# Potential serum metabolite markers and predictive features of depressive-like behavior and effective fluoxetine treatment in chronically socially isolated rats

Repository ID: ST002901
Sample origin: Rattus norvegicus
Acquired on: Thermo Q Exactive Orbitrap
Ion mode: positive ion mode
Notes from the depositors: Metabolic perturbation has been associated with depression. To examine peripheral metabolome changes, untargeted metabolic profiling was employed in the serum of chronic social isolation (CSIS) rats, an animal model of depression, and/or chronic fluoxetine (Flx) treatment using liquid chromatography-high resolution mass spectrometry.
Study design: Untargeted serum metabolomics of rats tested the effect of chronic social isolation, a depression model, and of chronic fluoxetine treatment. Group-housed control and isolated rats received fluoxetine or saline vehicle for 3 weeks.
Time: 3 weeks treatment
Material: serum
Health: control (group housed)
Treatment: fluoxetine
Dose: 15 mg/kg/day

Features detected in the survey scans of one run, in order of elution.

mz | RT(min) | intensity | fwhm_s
240.1054 | 16.00 | 8.9e4 | 85
83.0684 | 16.00 | 7.9e4 | 43
93.0442 | 16.00 | 5.4e4 | 33
238.1545 | 16.00 | 3.8e4 | 13
298.1866 | 16.00 | 2.5e4 | 40
191.1538 | 16.00 | 2.2e4 | 26
139.0975 | 16.05 | 3.0e4 | 102
83.0753 | 16.05 | 2.2e4 | 69
157.0735 | 16.11 | 1.2e6 | 10
159.1126 | 16.11 | 6.5e4 | 23
333.1146 | 16.11 | 5.1e4 | 13
270.0163 | 16.11 | 3.8e4 | 23
164.0843 | 16.16 | 1.3e6 | 13
93.0446 | 16.16 | 9.0e5 | 13
84.0573 | 16.16 | 5.3e5 | 79
164.0906 | 16.16 | 4.9e5 | 13
311.1453 | 16.16 | 4.4e5 | 13
111.0551 | 16.16 | 4.0e5 | 16
111.0681 | 16.16 | 3.7e5 | 13
112.0867 | 16.16 | 3.0e5 | 13
82.0520 | 16.16 | 2.4e5 | 13
117.0819 | 16.16 | 2.1e5 | 13
138.0659 | 16.16 | 1.8e5 | 13
320.1563 | 16.16 | 1.6e5 | 13
256.0008 | 16.16 | 1.5e5 | 16
139.0499 | 16.16 | 1.3e5 | 13
167.0918 | 16.16 | 1.3e5 | 13
107.0602 | 16.16 | 1.2e5 | 13
224.0512 | 16.16 | 1.1e5 | 16
134.0710 | 16.16 | 1.0e5 | 13
120.0946 | 16.16 | 9.9e4 | 13
102.0710 | 16.16 | 8.9e4 | 13
100.0554 | 16.16 | 7.9e4 | 13
365.0648 | 16.16 | 7.9e4 | 16
139.0863 | 16.16 | 5.9e4 | 26
136.0867 | 16.16 | 4.5e4 | 16
134.0631 | 16.16 | 2.7e4 | 16
182.0089 | 16.16 | 2.7e4 | 50
122.0711 | 16.16 | 2.2e4 | 23
132.1017 | 16.21 | 1.5e6 | 46
90.0548 | 16.21 | 1.3e6 | 13
187.0695 | 16.21 | 6.5e5 | 16
130.1588 | 16.21 | 6.3e5 | 63
333.1269 | 16.21 | 2.3e5 | 16
218.1493 | 16.21 | 1.5e5 | 16
160.0966 | 16.21 | 1.2e5 | 99
296.1152 | 16.21 | 9.3e4 | 13
194.0322 | 16.21 | 4.9e4 | 13
148.0966 | 16.21 | 4.8e4 | 50
355.1090 | 16.21 | 4.7e4 | 16
152.1068 | 16.21 | 3.8e4 | 33
279.1541 | 16.21 | 3.7e4 | 13
150.0911 | 16.21 | 3.1e4 | 92
179.0554 | 16.21 | 3.1e4 | 16
170.1171 | 16.21 | 2.7e4 | 135
83.0442 | 16.21 | 2.7e4 | 119
127.0500 | 16.21 | 2.1e4 | 46
200.0402 | 16.27 | 5.0e5 | 23
72.0807 | 16.27 | 3.5e5 | 23
289.1496 | 16.27 | 6.9e4 | 23
377.0911 | 16.27 | 6.4e4 | 16
83.0801 | 16.27 | 5.4e4 | 79
232.1116 | 16.27 | 3.8e4 | 50
112.0392 | 16.27 | 2.0e4 | 26
105.0698 | 16.27 | 1.9e4 | 59
88.0755 | 16.32 | 1.1e6 | 23
60.0558 | 16.32 | 3.2e5 | 13
262.1390 | 16.32 | 1.5e5 | 13
84.0806 | 16.38 | 1.0e6 | 69
130.1588 | 16.38 | 6.7e5 | 30
74.0599 | 16.38 | 5.1e5 | 33
116.1067 | 16.38 | 1.8e5 | 20
256.2992 | 16.38 | 1.2e5 | 85
260.1709 | 16.38 | 9.8e4 | 13
98.0962 | 16.38 | 6.1e4 | 13
126.0660 | 16.38 | 6.0e4 | 645
318.1284 | 16.38 | 4.3e4 | 56
152.0257 | 16.38 | 3.8e4 | 59
83.0578 | 16.43 | 4.4e5 | 52
130.1224 | 16.43 | 2.3e5 | 13
219.0823 | 16.43 | 1.9e5 | 26
223.1435 | 16.43 | 1.4e5 | 13
318.2014 | 16.43 | 1.2e5 | 13
128.1067 | 16.43 | 8.9e4 | 333
142.0860 | 16.43 | 7.3e4 | 178
372.2150 | 16.43 | 5.0e4 | 16
154.0495 | 16.43 | 4.5e4 | 69
178.0706 | 16.43 | 4.4e4 | 72
140.0814 | 16.43 | 3.8e4 | 23
141.1019 | 16.43 | 3.3e4 | 66
356.3510 | 16.43 | 3.2e4 | 29
165.1114 | 16.43 | 3.0e4 | 59
523.3410 | 16.49 | 1.1e6 | 13
64.0159 | 16.49 | 1.1e6 | 277
70.0650 | 16.49 | 8.8e5 | 16
184.1235 | 16.49 | 8.7e5 | 13
114.1024 | 16.49 | 6.6e5 | 13
359.2378 | 16.49 | 6.1e5 | 13
157.1082 | 16.49 | 4.2e5 | 13
697.4516 | 16.49 | 3.2e5 | 13
131.1288 | 16.49 | 3.1e5 | 13
138.1051 | 16.49 | 2.6e5 | 13
184.1291 | 16.49 | 2.4e5 | 13
112.0867 | 16.49 | 2.0e5 | 16
167.1038 | 16.49 | 1.9e5 | 13
122.0841 | 16.49 | 1.7e5 | 16
207.1085 | 16.49 | 1.5e5 | 16
179.0893 | 16.49 | 1.4e5 | 20
292.1967 | 16.49 | 1.1e5 | 16
87.0784 | 16.49 | 1.0e5 | 13
74.0230 | 16.49 | 9.9e4 | 16
857.1242 | 16.49 | 9.6e4 | 16
115.0864 | 16.49 | 8.6e4 | 16
213.0743 | 16.49 | 5.3e4 | 16
857.1691 | 16.49 | 5.2e4 | 13
242.1022 | 16.49 | 3.4e4 | 39
108.0572 | 16.49 | 3.3e4 | 49
125.9858 | 16.49 | 3.2e4 | 56
175.1336 | 16.54 | 2.3e5 | 13
545.3232 | 16.54 | 9.1e4 | 16
180.0736 | 16.54 | 5.3e4 | 20
83.0401 | 16.54 | 5.2e4 | 59
173.1030 | 16.54 | 4.9e4 | 16
68.0495 | 16.54 | 3.3e4 | 59
75.0631 | 16.54 | 2.9e4 | 26
117.1020 | 16.54 | 2.4e4 | 72
197.0004 | 16.60 | 1.5e6 | 13
154.9898 | 16.60 | 9.8e5 | 13
204.1338 | 16.60 | 6.0e5 | 10
138.9950 | 16.60 | 5.9e5 | 13
224.0111 | 16.60 | 5.3e5 | 13
105.0424 | 16.60 | 5.1e5 | 26
110.0198 | 16.60 | 3.6e5 | 13
275.0429 | 16.60 | 3.2e5 | 13
196.0163 | 16.60 | 2.6e5 | 13
139.9875 | 16.60 | 2.5e5 | 16
252.1335 | 16.60 | 2.3e5 | 13
180.9890 | 16.60 | 2.0e5 | 20
403.1486 | 16.60 | 2.0e5 | 13
270.0639 | 16.60 | 2.0e5 | 16
199.0006 | 16.60 | 1.9e5 | 16
180.0212 | 16.60 | 1.9e5 | 20
181.0140 | 16.60 | 1.8e5 | 16
170.0984 | 16.60 | 1.5e5 | 13
274.1866 | 16.60 | 1.3e5 | 16
155.9736 | 16.60 | 1.2e5 | 16
141.9830 | 16.60 | 8.7e4 | 20
137.9870 | 16.60 | 8.5e4 | 23
239.1483 | 16.60 | 5.5e4 | 717
354.9303 | 16.60 | 4.1e4 | 26
145.9850 | 16.60 | 3.4e4 | 23
80.0367 | 16.60 | 2.8e4 | 69
126.1023 | 16.65 | 6.9e5 | 13
153.0656 | 16.65 | 5.7e5 | 16
171.0897 | 16.65 | 3.2e5 | 13
109.0758 | 16.65 | 2.7e5 | 16
124.0866 | 16.65 | 2.0e5 | 20
125.0707 | 16.65 | 1.8e5 | 63
226.1156 | 16.65 | 1.1e5 | 10
96.0679 | 16.65 | 8.4e4 | 13
302.1337 | 16.76 | 1.6e6 | 13
88.0755 | 16.76 | 1.1e6 | 36
221.1490 | 16.76 | 9.1e5 | 13
209.1280 | 16.76 | 8.9e5 | 13
144.9819 | 16.76 | 6.3e5 | 49
337.1705 | 16.76 | 3.3e5 | 23
101.0789 | 16.76 | 2.3e5 | 446
209.0538 | 16.76 | 1.6e5 | 502
242.6414 | 16.76 | 1.3e5 | 13
203.1497 | 16.76 | 3.6e4 | 30
227.1132 | 16.82 | 6.7e5 | 13
179.1280 | 16.82 | 5.7e5 | 16
357.2485 | 16.82 | 5.2e5 | 13
60.0445 | 16.82 | 3.0e5 | 72
110.0599 | 16.82 | 1.1e5 | 565
337.1810 | 16.82 | 7.2e4 | 20
91.0946 | 16.82 | 4.4e4 | 373
165.0098 | 16.82 | 4.0e4 | 33
130.0609 | 16.82 | 3.6e4 | 56
103.0864 | 16.82 | 3.3e4 | 172
170.1283 | 16.82 | 3.3e4 | 33
582.2914 | 16.82 | 3.2e4 | 66
191.0762 | 16.87 | 1.5e6 | 16
169.0944 | 16.87 | 8.2e5 | 16
112.0754 | 16.87 | 7.7e5 | 16
154.1232 | 16.87 | 5.0e5 | 16
101.1072 | 16.87 | 4.6e5 | 13
102.0912 | 16.87 | 4.2e5 | 20
90.0944 | 16.87 | 3.9e5 | 16
347.1367 | 16.87 | 3.8e5 | 16
399.1433 | 16.87 | 3.2e5 | 16
136.0997 | 16.87 | 2.9e5 | 10
111.0914 | 16.87 | 2.4e5 | 16
315.1993 | 16.87 | 2.3e5 | 20
359.1631 | 16.87 | 2.1e5 | 16
74.0229 | 16.87 | 1.5e5 | 13
301.2315 | 16.87 | 1.4e5 | 10
527.2496 | 16.87 | 1.2e5 | 13
85.0648 | 16.87 | 1.2e5 | 16
154.1296 | 16.87 | 1.1e5 | 13
